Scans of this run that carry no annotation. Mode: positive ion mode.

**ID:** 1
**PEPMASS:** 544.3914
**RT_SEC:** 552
│ mz │ Abundance │
│ 154.1212 │ 3273 │
│ 167.9926 │ 1061 │
│ 184.0758 │ 808 │
│ 227.0900 │ 1298 │
│ 383.3103 │ 1458 │
│ 413.2650 │ 5448 │
│ 427.2570 │ 1231 │
│ 509.3505 │ 5209 │
│ 527.3380 │ 1710 │
│ 544.3928 │ 9999 │

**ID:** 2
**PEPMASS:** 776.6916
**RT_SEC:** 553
│ mz │ Abundance │
│ 88.1129 │ 1459 │
│ 184.0733 │ 239 │
│ 360.3512 │ 378 │
│ 591.3697 │ 305 │
│ 640.6279 │ 2978 │
│ 675.6700 │ 690 │
│ 680.6250 │ 216 │
│ 716.4661 │ 255 │
│ 759.7409 │ 328 │
│ 776.6863 │ 9999 │

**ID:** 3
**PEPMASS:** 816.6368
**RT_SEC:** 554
│ mz │ Abundance │
│ 184.0731 │ 1291 │
│ 185.0769 │ 188 │
│ 337.2416 │ 821 │
│ 397.2918 │ 118 │
│ 675.6654 │ 218 │
│ 696.5861 │ 2505 │
│ 756.6074 │ 9999 │
│ 757.6073 │ 272 │
│ 758.5670 │ 129 │
│ 816.6246 │ 1058 │

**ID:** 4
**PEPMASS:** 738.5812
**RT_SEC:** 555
│ mz │ Abundance │
│ 80.9478 │ 275 │
│ 433.2832 │ 246 │
│ 440.3854 │ 219 │
│ 464.3791 │ 264 │
│ 465.3839 │ 171 │
│ 577.5128 │ 178 │
│ 680.6248 │ 2446 │
│ 703.5763 │ 431 │
│ 721.6617 │ 163 │
│ 738.5846 │ 9999 │

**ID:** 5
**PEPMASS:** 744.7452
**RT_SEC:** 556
│ mz │ Abundance │
│ 88.0730 │ 583 │
│ 88.1129 │ 7705 │
│ 184.0737 │ 3514 │
│ 354.4201 │ 638 │
│ 684.6163 │ 591 │
│ 684.6754 │ 1478 │
│ 686.6379 │ 592 │
│ 726.6068 │ 1218 │
│ 727.5336 │ 914 │
│ 744.7365 │ 9999 │

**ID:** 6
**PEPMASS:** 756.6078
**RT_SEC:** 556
│ mz │ Abundance │
│ 100.1131 │ 77 │
│ 184.0737 │ 88 │
│ 337.2404 │ 1405 │
│ 360.3481 │ 60 │
│ 365.1429 │ 90 │
│ 397.2924 │ 223 │
│ 416.3085 │ 147 │
│ 696.5874 │ 2820 │
│ 754.2083 │ 61 │
│ 756.6099 │ 9999 │

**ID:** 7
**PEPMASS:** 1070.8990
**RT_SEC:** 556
│ mz │ Abundance │
│ 184.0733 │ 86 │
│ 413.2664 │ 7284 │
│ 663.4606 │ 306 │
│ 679.6134 │ 110 │
│ 680.4905 │ 198 │
│ 680.6202 │ 7367 │
│ 680.6901 │ 83 │
│ 1070.8909 │ 9999 │

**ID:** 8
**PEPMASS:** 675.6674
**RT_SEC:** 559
│ mz │ Abundance │
│ 360.3529 │ 1891 │
│ 640.6298 │ 9999 │
│ 658.6415 │ 318 │
│ 675.6680 │ 1328 │

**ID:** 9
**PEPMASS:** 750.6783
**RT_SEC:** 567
│ mz │ Abundance │
│ 88.1131 │ 2902 │
│ 451.3769 │ 136 │
│ 453.3960 │ 162 │
│ 493.4211 │ 155 │
│ 563.5071 │ 192 │
│ 603.5408 │ 89 │
│ 715.5980 │ 101 │
│ 715.6733 │ 87 │
│ 750.6747 │ 9999 │

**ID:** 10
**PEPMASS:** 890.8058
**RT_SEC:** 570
│ mz │ Abundance │
│ 571.4728 │ 8020 │
│ 575.5052 │ 2361 │
│ 577.5198 │ 6011 │
│ 591.4990 │ 5880 │
│ 593.4584 │ 2169 │
│ 593.5134 │ 2098 │
│ 595.4705 │ 2760 │
│ 597.4893 │ 2003 │
│ 617.5142 │ 9999 │
│ 873.7095 │ 6531 │

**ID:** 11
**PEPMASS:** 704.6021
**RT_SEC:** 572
│ mz │ Abundance │
│ 135.1184 │ 453 │
│ 161.1300 │ 388 │
│ 184.0714 │ 926 │
│ 287.2393 │ 352 │
│ 367.3322 │ 423 │
│ 369.3540 │ 7665 │
│ 669.6207 │ 470 │
│ 669.6615 │ 3862 │
│ 687.5607 │ 408 │
│ 704.6111 │ 9999 │

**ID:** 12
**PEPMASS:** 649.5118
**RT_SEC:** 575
│ mz │ Abundance │
│ 88.1130 │ 1940 │
│ 102.1239 │ 155 │
│ 393.3281 │ 152 │
│ 562.4059 │ 9999 │
│ 631.6638 │ 193 │
│ 649.5038 │ 6738 │

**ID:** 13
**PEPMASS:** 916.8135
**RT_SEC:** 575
│ mz │ Abundance │
│ 285.2208 │ 536 │
│ 335.2583 │ 534 │
│ 337.2741 │ 926 │
│ 595.4733 │ 1791 │
│ 597.4887 │ 9999 │
│ 617.5127 │ 567 │
│ 619.4724 │ 2893 │
│ 621.4887 │ 3613 │
│ 623.5048 │ 580 │
│ 899.7144 │ 3740 │

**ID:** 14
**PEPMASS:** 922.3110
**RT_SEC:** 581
│ mz │ Abundance │
│ 221.0859 │ 678 │
│ 222.0869 │ 449 │
│ 295.1032 │ 867 │
│ 296.1047 │ 349 │
│ 369.1186 │ 898 │
│ 370.1222 │ 375 │
│ 371.1200 │ 352 │
│ 668.4755 │ 409 │
│ 905.2848 │ 393 │
│ 922.3136 │ 9999 │

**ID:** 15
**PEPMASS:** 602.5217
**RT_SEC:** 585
│ mz │ Abundance │
│ 88.1125 │ 4436 │
│ 133.0858 │ 158 │
│ 177.1116 │ 91 │
│ 265.2495 │ 74 │
│ 415.2633 │ 186 │
│ 416.2643 │ 280 │
│ 417.2537 │ 514 │
│ 455.3312 │ 98 │
│ 525.2223 │ 314 │
│ 602.5159 │ 9999 │

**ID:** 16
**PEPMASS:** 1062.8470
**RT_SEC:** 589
│ mz │ Abundance │
│ 88.1125 │ 579 │
│ 184.0729 │ 209 │
│ 898.6904 │ 321 │
│ 901.7277 │ 321 │
│ 949.6819 │ 247 │
│ 977.7335 │ 367 │
│ 1002.6434 │ 424 │
│ 1024.7847 │ 514 │
│ 1045.6785 │ 216 │
│ 1062.8499 │ 9999 │

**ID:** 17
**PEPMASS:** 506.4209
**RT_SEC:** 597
│ mz │ Abundance │
│ 74.0982 │ 181 │
│ 88.1132 │ 1147 │
│ 102.1277 │ 462 │
│ 116.1434 │ 9999 │
│ 506.4203 │ 1232 │

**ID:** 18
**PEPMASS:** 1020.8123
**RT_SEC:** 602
│ mz │ Abundance │
│ 88.1121 │ 90 │
│ 629.6108 │ 85 │
│ 671.4992 │ 87 │
│ 673.5132 │ 298 │
│ 675.5352 │ 1191 │
│ 697.5173 │ 343 │
│ 699.5365 │ 319 │
│ 985.7750 │ 77 │
│ 1003.7746 │ 340 │
│ 1020.8007 │ 9999 │

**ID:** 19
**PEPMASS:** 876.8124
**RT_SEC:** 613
│ mz │ Abundance │
│ 575.5021 │ 1955 │
│ 576.5057 │ 4763 │
│ 577.5087 │ 8565 │
│ 578.5142 │ 9999 │
│ 579.5204 │ 7426 │
│ 580.5280 │ 2047 │
│ 601.5117 │ 4822 │
│ 602.5146 │ 7422 │
│ 603.5195 │ 6556 │
│ 859.7594 │ 7025 │

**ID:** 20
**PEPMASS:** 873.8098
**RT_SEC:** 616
│ mz │ Abundance │
│ 552.5093 │ 1600 │
│ 573.4888 │ 2698 │
│ 574.4931 │ 5074 │
│ 575.5052 │ 3736 │
│ 576.5085 │ 6641 │
│ 577.5197 │ 5864 │
│ 578.5232 │ 9747 │
│ 599.5050 │ 4933 │
│ 600.5087 │ 9999 │
│ 856.7497 │ 6127 │

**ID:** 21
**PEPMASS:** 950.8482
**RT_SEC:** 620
│ mz │ Abundance │
│ 601.5187 │ 5720 │
│ 603.5336 │ 5324 │
│ 604.5378 │ 6541 │
│ 605.5410 │ 6409 │
│ 628.5369 │ 1983 │
│ 629.5433 │ 2501 │
│ 649.5101 │ 2109 │
│ 651.5330 │ 8500 │
│ 653.5483 │ 5559 │
│ 933.7881 │ 9999 │

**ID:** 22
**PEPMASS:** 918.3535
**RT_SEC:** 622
│ mz │ Abundance │
│ 611.8803 │ 126 │
│ 612.8863 │ 1969 │
│ 613.8911 │ 9848 │
│ 614.8990 │ 2074 │
│ 615.8972 │ 116 │
│ 915.4269 │ 145 │
│ 918.3517 │ 9999 │

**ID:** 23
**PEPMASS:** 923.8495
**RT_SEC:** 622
│ mz │ Abundance │
│ 264.2693 │ 1077 │
│ 265.2726 │ 594 │
│ 577.5219 │ 1529 │
│ 578.5237 │ 2025 │
│ 601.6207 │ 479 │
│ 613.8941 │ 551 │
│ 618.6185 │ 4623 │
│ 619.6208 │ 9999 │
│ 650.5266 │ 701 │
│ 906.7549 │ 445 │

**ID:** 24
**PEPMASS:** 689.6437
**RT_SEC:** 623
│ mz │ Abundance │
│ 135.1173 │ 213 │
│ 147.1169 │ 315 │
│ 161.1324 │ 365 │
│ 175.1483 │ 201 │
│ 233.2265 │ 159 │
│ 243.2108 │ 257 │
│ 259.2413 │ 156 │
│ 369.3519 │ 7997 │
│ 370.3556 │ 9999 │
│ 672.5824 │ 308 │

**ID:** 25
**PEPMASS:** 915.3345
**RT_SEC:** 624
│ mz │ Abundance │
│ 609.8663 │ 984 │
│ 610.8724 │ 6904 │
│ 611.8791 │ 7084 │
│ 612.8853 │ 5214 │
│ 613.8918 │ 2494 │
│ 614.8950 │ 348 │
│ 912.4122 │ 151 │
│ 915.3320 │ 9999 │

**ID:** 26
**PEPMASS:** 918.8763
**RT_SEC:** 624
│ mz │ Abundance │
│ 88.1134 │ 195 │
│ 612.8853 │ 886 │
│ 613.8906 │ 9999 │
│ 614.8957 │ 1946 │
│ 615.8991 │ 119 │

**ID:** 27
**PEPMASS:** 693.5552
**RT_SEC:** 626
│ mz │ Abundance │
│ 162.1357 │ 81 │
│ 325.2136 │ 487 │
│ 369.3527 │ 447 │
│ 370.3540 │ 1316 │
│ 371.3573 │ 1556 │
│ 372.3622 │ 604 │
│ 596.5367 │ 98 │
│ 676.6021 │ 98 │
│ 676.6970 │ 69 │
│ 693.5574 │ 9999 │

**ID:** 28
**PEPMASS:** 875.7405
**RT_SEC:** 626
│ mz │ Abundance │
│ 574.4918 │ 897 │
│ 575.5042 │ 5668 │
│ 576.5071 │ 8719 │
│ 577.5195 │ 5431 │
│ 578.5220 │ 8472 │
│ 580.5400 │ 687 │
│ 601.5199 │ 5944 │
│ 602.5227 │ 9999 │
│ 604.5385 │ 807 │
│ 858.7628 │ 2844 │

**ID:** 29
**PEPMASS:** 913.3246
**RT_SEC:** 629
│ mz │ Abundance │
│ 591.5322 │ 3286 │
│ 592.5377 │ 1048 │
│ 608.8611 │ 1676 │
│ 609.8664 │ 2362 │
│ 610.8726 │ 2229 │
│ 611.8799 │ 1334 │
│ 612.8817 │ 951 │
│ 625.5161 │ 991 │
│ 895.7759 │ 737 │
│ 913.3207 │ 9999 │

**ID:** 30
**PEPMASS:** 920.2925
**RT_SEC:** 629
│ mz │ Abundance │
│ 612.8787 │ 715 │
│ 613.8882 │ 3241 │
│ 614.8939 │ 7036 │
│ 615.8950 │ 9999 │
│ 616.8989 │ 636 │
│ 920.2813 │ 6468 │

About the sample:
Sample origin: Rattus norvegicus
Study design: Plasma metabolomics of rats selected for high or low response to training (HRT, LRT) or high or low intrinsic running capacity (HCR, LCR). Aged rats were trained or left untrained, and young, mature and old animals were compared.
Sex: Male
Material: plasma
Treatment: untrained control
Time: 4 week of age
Method: RP LC-QTOF
Strain: high capacity runner (HCR)
Data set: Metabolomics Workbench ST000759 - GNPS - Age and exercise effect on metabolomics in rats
